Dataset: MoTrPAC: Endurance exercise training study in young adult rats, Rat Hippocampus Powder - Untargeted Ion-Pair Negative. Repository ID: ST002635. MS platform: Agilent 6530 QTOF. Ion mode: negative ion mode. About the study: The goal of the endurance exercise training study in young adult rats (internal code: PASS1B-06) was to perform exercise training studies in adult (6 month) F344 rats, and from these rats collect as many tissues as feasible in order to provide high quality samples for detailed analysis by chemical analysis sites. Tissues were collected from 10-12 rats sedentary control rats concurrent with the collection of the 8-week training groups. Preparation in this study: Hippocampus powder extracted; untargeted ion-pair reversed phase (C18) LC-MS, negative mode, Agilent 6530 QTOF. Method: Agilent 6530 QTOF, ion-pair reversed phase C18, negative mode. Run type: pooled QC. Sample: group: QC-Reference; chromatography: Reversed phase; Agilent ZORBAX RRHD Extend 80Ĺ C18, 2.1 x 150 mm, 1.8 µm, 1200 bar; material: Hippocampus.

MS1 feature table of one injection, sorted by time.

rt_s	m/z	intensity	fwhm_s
784	100.934	7.2e2	22
784	933.034	7.0e2	8
784	628.038	6.8e2	6
785	935.032	9.4e2	5
785	863.033	9.3e2	27
785	927.057	7.2e2	6
786	847.050	1.1e3	14
786	143.108	1.0e3	5
786	753.036	9.7e2	7
786	843.052	8.2e2	9
786	699.039	8.1e2	18
786	967.057	8.0e2	14
786	885.090	6.9e2	7
786	913.017	6.7e2	6
786	768.040	6.6e2	9
786	820.036	6.4e2	7
787	691.038	1.3e3	10
787	697.045	1.3e3	8
787	645.038	1.2e3	7
787	945.051	1.1e3	8
787	673.048	1.1e3	10
787	731.043	9.2e2	5
787	679.046	9.0e2	16
787	542.333	8.4e2	7
787	933.059	6.6e2	5
787	648.047	6.6e2	6
787	684.040	6.5e2	10
787	792.049	6.4e2	9
787	686.041	6.2e2	12
788	637.044	1.4e3	14
788	607.035	1.2e3	9
788	583.038	1.1e3	31
788	835.038	1.0e3	5
788	693.045	9.7e2	8
788	683.050	9.5e2	6
788	887.040	8.2e2	8
789	709.047	1.3e3	8
789	849.049	1.3e3	13
789	751.043	1.2e3	22
789	833.046	1.2e3	6
